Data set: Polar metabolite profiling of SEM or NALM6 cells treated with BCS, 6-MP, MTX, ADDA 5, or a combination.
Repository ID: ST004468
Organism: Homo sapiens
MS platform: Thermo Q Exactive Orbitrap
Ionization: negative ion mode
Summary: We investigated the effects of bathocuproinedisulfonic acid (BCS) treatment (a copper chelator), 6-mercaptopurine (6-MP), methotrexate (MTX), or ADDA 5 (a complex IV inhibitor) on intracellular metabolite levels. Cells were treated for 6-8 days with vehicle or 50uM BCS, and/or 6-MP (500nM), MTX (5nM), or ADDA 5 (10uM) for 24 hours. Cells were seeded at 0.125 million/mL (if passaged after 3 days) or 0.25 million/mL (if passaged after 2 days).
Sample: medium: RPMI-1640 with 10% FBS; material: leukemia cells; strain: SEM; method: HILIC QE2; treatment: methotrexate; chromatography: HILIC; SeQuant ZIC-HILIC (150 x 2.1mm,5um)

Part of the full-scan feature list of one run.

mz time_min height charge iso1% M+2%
109.042 6.07 3.8e6 - - -
83.025 6.07 3.0e6 - - -
396.961 6.11 2.4e7 - - -
276.988 6.12 3.3e6 - - -
169.993 6.17 1.3e7 - - -
260.992 6.19 8.7e6 - - -
129.021 6.21 2.2e7 - - -
99.009 6.21 6.2e6 - - -
233.031 6.21 3.5e6 - - -
190.037 6.21 3.0e6 - - -
394.965 6.24 3.9e8 1 17 8
306.985 6.24 1.1e8 1 13 9
790.941 6.24 3.0e7 1 35 21
259.984 6.24 2.6e7 - - -
276.987 6.24 8.3e6 1 13 10
391.033 6.24 5.0e6 1 13 -
110.992 6.24 4.9e6 - - -
245.015 6.24 3.4e6 1 9 -
303.975 6.24 3.4e6 - - -
335.017 6.24 2.8e6 1 18 8
143.000 6.29 1.2e7 1 4 -
758.969 6.29 5.7e6 - - -
257.981 6.31 2.7e8 - - -
229.987 6.31 2.5e7 1 12 9
350.975 6.31 1.1e7 1 13 -
273.976 6.31 5.1e6 - - -
275.979 6.31 4.5e6 - - -
233.031 6.31 4.3e6 - - -
260.981 6.31 3.0e6 - - -
350.975 6.39 8.8e6 1 12 9
106.042 6.39 2.8e6 - - -
129.021 6.41 2.6e7 1 5 -
191.021 6.41 1.1e7 - - -
111.010 6.41 9.0e6 - - -
173.010 6.41 8.7e6 - - -
99.009 6.41 7.6e6 - - -
147.031 6.41 6.4e6 - - -
112.990 6.41 5.7e6 - - -
233.031 6.41 4.9e6 - - -
85.029 6.41 3.9e6 - - -
190.037 6.41 3.0e6 - - -
276.987 6.46 3.4e6 - - -
790.941 6.53 1.1e7 - - -
138.003 6.53 8.4e6 - - -
245.016 6.53 4.9e6 1 7 -
391.034 6.53 4.4e6 - - -
306.986 6.55 5.5e7 1 12 9
275.013 6.55 2.8e7 1 12 4
396.961 6.55 2.2e7 - - -
362.993 6.55 1.7e7 1 16 32
259.984 6.55 8.9e6 - - -
269.039 6.55 4.1e6 1 15 4
276.987 6.55 4.0e6 1 14 10
335.017 6.55 3.3e6 1 14 9
260.993 6.55 2.9e6 1 13 -
245.972 6.55 2.9e6 1 7 4
758.969 6.61 7.1e6 1 36 20
276.987 6.61 3.3e6 1 11 -
217.021 6.61 3.0e6 - - -
245.016 6.73 3.9e6 - - -
257.981 6.76 1.5e8 1 14 10
152.990 6.76 2.0e7 - - -
169.993 6.76 1.5e7 1 6 4
229.987 6.76 1.4e7 1 12 8
350.975 6.76 9.8e6 1 12 8
122.992 6.76 5.1e6 - - -
109.042 6.76 3.3e6 - - -
394.965 6.83 3.0e8 1 17 8
257.981 6.83 2.9e8 1 15 13
306.985 6.83 1.1e8 1 13 9
153.998 6.83 6.0e7 1 7 4
138.987 6.83 3.6e7 1 7 4
229.987 6.83 2.7e7 1 12 9
364.991 6.83 1.8e7 1 14 8
228.013 6.83 1.2e7 1 11 10
138.003 6.83 9.2e6 - - -
110.992 6.83 8.0e6 1 4 -
138.021 6.83 7.8e6 1 5 -
276.987 6.83 7.5e6 - - -
790.941 6.83 6.6e6 1 29 19
273.976 6.83 6.1e6 1 14 7
335.017 6.83 5.8e6 1 12 7
303.974 6.83 5.6e6 1 14 -
260.992 6.83 5.3e6 1 13 7
245.972 6.83 4.6e6 - - -
275.979 6.83 4.5e6 - - -
274.000 6.83 3.9e6 - - -
124.000 6.83 3.0e6 - - -
232.974 6.83 3.0e6 - - -
261.980 6.83 2.8e6 - - -
213.992 6.83 2.8e6 - - -
245.015 6.86 5.9e6 1 8 4
726.996 6.86 3.2e6 1 37 -
257.981 6.90 2.4e7 1 13 13
275.013 6.92 3.5e7 1 13 4
362.993 6.92 2.5e7 1 15 -
306.985 6.92 2.0e7 1 13 10
245.015 6.92 5.0e6 - - -
269.039 6.92 3.9e6 1 15 4
391.033 6.92 3.4e6 1 14 -
555.021 6.92 3.1e6 1 23 -
129.021 7.00 7.0e6 1 6 -
191.021 7.00 6.1e6 1 6 -
394.965 7.03 1.1e8 1 17 8
306.985 7.03 2.7e7 1 13 8
245.015 7.03 5.8e6 1 6 -
138.003 7.03 4.4e6 1 5 -
147.031 7.03 3.5e6 - - -
335.017 7.03 3.4e6 1 13 8
217.021 7.03 3.4e6 1 9 -
790.941 7.03 2.9e6 1 34 23
138.021 7.05 3.6e6 1 7 -
257.981 7.08 7.2e7 1 14 13
138.987 7.08 8.4e6 1 6 3
364.991 7.08 7.5e6 1 15 8
229.987 7.08 6.2e6 1 10 11
228.013 7.08 5.1e6 1 12 6
275.013 7.15 1.2e7 1 13 4
394.965 7.17 4.4e7 1 17 10
306.986 7.17 8.5e6 1 12 8
257.981 7.23 1.6e7 1 13 11
173.010 7.23 7.1e6 1 7 -
75.009 7.23 3.1e6 - - -
364.991 7.27 5.9e7 1 17 9
394.965 7.35 4.2e7 1 17 8
306.986 7.35 1.1e7 1 11 8
274.000 7.35 5.0e6 1 14 -
249.062 7.35 2.8e6 - - -
115.005 7.40 9.7e6 - - -
257.982 7.43 1.3e7 1 14 9
391.033 7.45 1.9e7 1 14 4
390.037 7.45 4.7e6 - - -
289.029 7.45 3.3e6 1 16 4
261.061 7.50 1.4e7 1 11 -
383.047 7.50 5.1e6 1 12 4
305.032 7.52 4.2e6 1 9 -
105.020 7.53 7.4e6 - - -
191.021 7.60 2.0e7 1 6 1
129.021 7.60 1.6e7 1 5 1
147.031 7.60 3.9e6 - - -
261.062 7.62 2.2e7 1 10 1
219.032 7.62 1.6e7 1 7 1
306.986 7.62 9.1e6 1 12 -
305.033 7.62 7.5e6 1 10 2
364.991 7.62 4.3e6 1 16 9
218.036 7.62 4.1e6 - - -
190.037 7.62 4.0e6 - - -
391.033 7.62 3.0e6 1 12 -
257.982 7.67 1.8e7 1 14 13
257.982 7.72 2.0e7 1 12 9
171.031 7.75 7.4e6 - - -
323.062 7.77 4.1e6 1 11 3
130.016 7.85 2.3e7 1 4 1
190.037 7.85 1.7e7 1 7 1
191.021 7.85 1.3e7 1 7 -
129.021 7.85 1.0e7 - - -
147.031 7.85 5.2e6 1 6 -
394.966 7.87 1.4e8 1 16 8
257.982 7.87 4.4e7 1 14 15
306.986 7.87 3.6e7 1 12 8
153.998 7.87 1.7e7 1 5 4
790.942 7.87 6.9e6 1 35 22
138.987 7.87 6.0e6 - - -
229.987 7.87 3.8e6 1 14 8
152.990 7.87 3.0e6 - - -
276.988 7.87 2.9e6 1 5 8
323.062 7.89 3.2e6 1 13 -
138.021 7.89 2.9e6 1 6 -
130.016 8.07 2.4e7 1 4 -
190.037 8.07 1.7e7 1 7 1
191.021 8.07 9.5e6 1 7 2
363.038 8.07 8.4e6 1 12 2
129.021 8.07 7.7e6 - - -
306.986 8.07 4.5e6 - - -
257.982 8.07 4.0e6 - - -
381.049 8.07 3.7e6 1 12 -
103.004 8.09 1.7e7 - - -
88.004 8.09 3.3e6 - - -
335.043 8.19 8.5e7 1 11 3
334.047 8.19 2.2e7 - - -
365.993 8.19 1.2e7 1 14 4
291.053 8.19 2.9e6 1 11 -
201.053 8.26 2.1e7 1 8 1
173.010 8.26 4.0e6 - - -
337.058 8.29 1.3e7 1 12 3
336.062 8.29 3.2e6 - - -
197.988 8.34 2.9e7 1 8 5
245.043 8.34 8.0e6 1 7 -
327.057 8.34 3.5e6 1 12 -
135.031 8.36 3.4e8 1 4 1
163.026 8.36 1.8e8 1 6 -
165.041 8.36 9.6e7 1 5 1
103.004 8.36 7.7e7 - - -
279.053 8.36 5.3e7 1 8 2
307.048 8.36 4.4e7 1 9 -
309.063 8.36 1.5e7 1 11 3
306.052 8.36 1.1e7 - - -
153.998 8.36 1.0e7 1 6 4
308.067 8.36 4.1e6 - - -
320.998 8.36 3.5e6 1 11 23
316.991 8.36 2.8e6 1 10 7
278.057 8.39 1.3e7 - - -
145.016 8.39 6.4e6 - - -
135.031 8.48 1.4e8 - - -
163.026 8.48 8.8e7 1 6 1
197.987 8.48 1.8e7 1 8 5
153.998 8.48 7.3e6 - - -
309.046 8.48 6.8e6 - - -
173.010 8.51 2.9e6 - - -
299.022 8.61 5.0e6 1 11 3
345.027 8.61 5.0e6 - - -
145.015 8.63 1.3e9 1 6 1
115.005 8.63 4.8e7 - - -
335.043 8.63 2.4e7 1 10 -
291.036 8.63 1.8e7 - - -
87.009 8.63 1.8e7 1 3 -
363.038 8.63 7.1e6 1 12 -
334.047 8.63 5.6e6 - - -
307.048 8.63 5.3e6 - - -
306.985 8.63 4.9e6 - - -
395.969 8.63 4.3e6 - - -
257.981 8.63 3.0e6 1 19 -
180.992 8.66 5.1e6 - - -
143.000 8.66 4.4e6 - - -
191.021 8.68 3.7e7 1 5 1
391.033 8.68 1.5e7 1 13 5
145.020 8.68 7.9e6 - - -
145.010 8.68 7.8e6 - - -
337.041 8.68 7.5e6 - - -
144.968 8.68 5.2e6 - - -
383.047 8.68 4.9e6 1 16 4
390.037 8.68 4.0e6 - - -
129.021 8.71 2.7e7 1 5 -
201.053 8.78 5.5e6 1 8 -
365.054 8.82 8.3e6 1 12 3
231.063 8.82 4.5e6 1 9 -
161.010 8.83 4.1e6 1 6 -
195.052 8.85 3.6e6 1 7 -
165.042 8.88 1.8e8 1 6 1
339.074 8.90 3.8e7 1 11 3
338.078 8.90 9.5e6 - - -
169.015 8.97 4.3e6 1 8 -
265.056 8.99 1.0e7 1 10 -
394.965 9.05 2.4e7 1 16 8
306.985 9.05 6.2e6 1 12 8
257.981 9.05 6.0e6 1 13 14
119.036 9.10 3.6e6 - - -
245.031 9.14 3.2e6 - - -
375.038 9.17 8.3e6 1 14 3
101.025 9.17 8.6e6 1 4 -
87.009 9.20 2.4e7 - - -
175.033 9.22 3.5e7 - - -
145.063 9.22 1.4e7 1 6 -
124.009 9.22 8.0e6 - - -
175.089 9.22 5.9e6 - - -
175.031 9.24 1.8e7 - - -
71.014 9.24 4.6e6 - - -
175.019 9.29 5.2e7 1 4 -
175.018 9.29 3.1e7 1 7 -
175.086 9.29 1.4e7 - - -
175.015 9.29 1.3e7 1 16 -
175.013 9.29 7.1e6 - - -
94.981 9.29 2.8e6 - - -
351.057 9.32 4.5e7 1 16 -
174.018 9.32 5.1e6 - - -
175.026 9.34 3.5e9 1 7 1
115.005 9.34 1.3e8 - - -
87.009 9.34 3.6e7 - - -
113.026 9.37 8.0e6 - - -
71.014 9.37 5.1e6 - - -
360.046 9.37 3.1e6 - - -
116.008 9.39 5.8e6 - - -
175.019 9.41 1.9e7 - - -
373.039 9.41 9.0e6 - - -
175.037 9.41 4.3e6 - - -
261.073 9.44 6.9e6 1 12 1
174.965 9.46 1.1e7 - - -
358.047 9.46 5.2e6 - - -
331.072 9.46 4.6e6 - - -
359.043 9.48 1.8e7 - - -
127.005 9.49 9.9e6 - - -
381.981 9.56 3.7e6 1 15 -
175.034 9.58 1.1e7 - - -
277.057 9.58 9.2e6 1 12 2
175.089 9.61 3.4e6 - - -
375.038 9.63 6.2e6 1 15 5
102.056 9.63 2.9e6 - - -
367.052 9.66 1.8e7 1 13 3
305.052 9.66 3.8e6 - - -
111.010 9.66 2.8e6 - - -
96.970 9.68 4.3e6 - - -
146.047 9.71 1.4e8 1 6 1
128.037 9.71 2.9e7 1 6 1
138.021 9.76 9.4e6 1 6 -
309.019 9.76 5.6e6 - - -
96.970 9.78 7.9e6 - - -
244.059 9.78 3.0e6 - - -
182.060 9.80 8.1e6 - - -
174.042 9.85 8.5e6 1 6 -
132.032 9.90 1.1e7 1 4 -
304.061 9.97 2.1e7 1 11 5
307.065 9.97 3.3e6 1 8 4
503.055 9.97 4.0e7 1 20 8
153.998 9.97 3.4e7 1 6 5
75.009 9.97 1.2e7 - - -
506.058 9.97 6.1e6 1 16 8
435.079 9.99 1.0e7 1 19 4
75.009 10.05 1.7e7 1 2 1
431.077 10.05 4.0e6 - - -
171.008 10.05 3.9e6 1 4 -
475.067 10.07 2.8e6 - - -
164.058 10.10 9.4e6 1 5 -
87.009 10.12 3.2e7 - - -
426.023 10.19 4.1e6 - - -
385.063 10.19 7.0e6 1 14 4
130.024 10.24 5.0e6 - - -
606.075 10.27 1.2e7 1 21 5
277.944 10.31 1.2e7 - - -
87.009 10.32 7.4e7 - - -
85.030 10.32 1.3e7 - - -
83.014 10.32 7.4e6 - - -
409.044 10.33 2.7e7 - - -
165.042 10.34 2.4e7 1 6 1
427.054 10.34 2.1e7 1 14 4
391.033 10.34 1.3e7 1 13 4
426.955 10.34 8.9e6 1 18 -
408.047 10.34 7.1e6 - - -
117.021 10.34 4.8e6 1 5 -
390.037 10.34 3.2e6 - - -
191.021 10.36 1.5e8 1 7 1
209.031 10.36 4.9e7 1 7 -
401.058 10.36 2.1e7 1 14 5
99.009 10.36 1.8e7 - - -
101.025 10.36 1.5e7 1 4 -
147.031 10.39 1.7e8 1 5 1
129.021 10.39 1.3e8 1 6 1
87.009 10.39 7.6e7 1 3 -
111.010 10.39 2.7e7 1 6 1
419.068 10.39 1.7e7 1 14 4
383.047 10.39 1.4e7 1 14 -
71.014 10.39 5.3e6 1 4 -
410.047 10.39 4.1e6 - - -
426.058 10.41 4.8e6 - - -
87.009 10.46 6.4e7 - - -
75.009 10.46 1.0e7 - - -
173.010 10.46 3.7e6 1 8 -
105.020 10.56 1.5e7 - - -
407.028 10.56 9.7e6 1 14 -
425.039 10.56 9.0e6 1 14 -
163.026 10.58 4.0e7 1 6 1
207.015 10.58 3.4e7 1 7 -
75.009 10.61 3.3e7 1 2 -
422.027 10.63 3.3e6 - - -
423.023 10.63 1.3e7 1 13 -
245.972 10.63 5.2e6 1 7 4
415.037 10.63 3.7e6 - - -
427.055 10.85 3.2e6 1 15 5
179.057 10.85 1.7e7 1 7 1
393.012 10.87 4.7e6 1 13 -
395.028 10.87 3.4e6 1 13 4
377.017 10.87 3.0e6 1 13 3
363.002 10.87 2.8e6 1 11 -
177.005 10.88 2.9e6 1 5 -
133.016 10.90 1.6e7 1 4 1
94.981 10.90 3.0e6 - - -
111.010 11.00 4.6e6 - - -
425.027 11.15 3.3e6 - - -
456.993 11.15 3.0e6 - - -
207.015 11.17 5.8e7 1 7 1
105.020 11.17 5.1e6 - - -
135.031 11.20 3.2e8 1 0 1
423.023 11.20 9.5e7 1 14 -
422.027 11.20 2.4e7 - - -
505.989 11.20 2.2e7 1 11 3
136.034 11.20 1.5e7 - - -
565.049 11.20 6.2e6 1 18 5
735.982 11.20 3.2e6 1 32 20
527.958 11.22 6.7e6 - - -
263.475 11.22 5.7e6 2 24 -
426.022 11.22 3.0e6 1 13 4
75.009 11.30 6.3e6 - - -
105.020 11.40 6.6e6 - - -
422.039 11.59 3.5e6 - - -
128.000 11.59 2.8e6 1 6 -
335.007 11.66 5.2e6 1 11 -
119.000 11.67 1.2e7 1 3 1
425.039 11.84 8.2e6 1 15 -
165.042 11.89 8.0e7 1 6 1
209.031 11.89 3.0e7 1 7 2
427.054 11.89 1.4e7 1 13 4
88.988 11.89 8.4e6 - - -
426.058 11.91 3.3e6 - - -
129.021 11.92 3.1e6 - - -
307.012 11.97 9.7e6 1 9 2
88.988 12.02 4.9e7 1 2 1
220.940 12.04 8.1e6 1 4 4
148.956 12.04 4.4e6 1 2 -
298.917 12.06 3.1e6 - - -
88.988 12.14 3.5e7 - - -
205.000 12.19 7.7e6 - - -
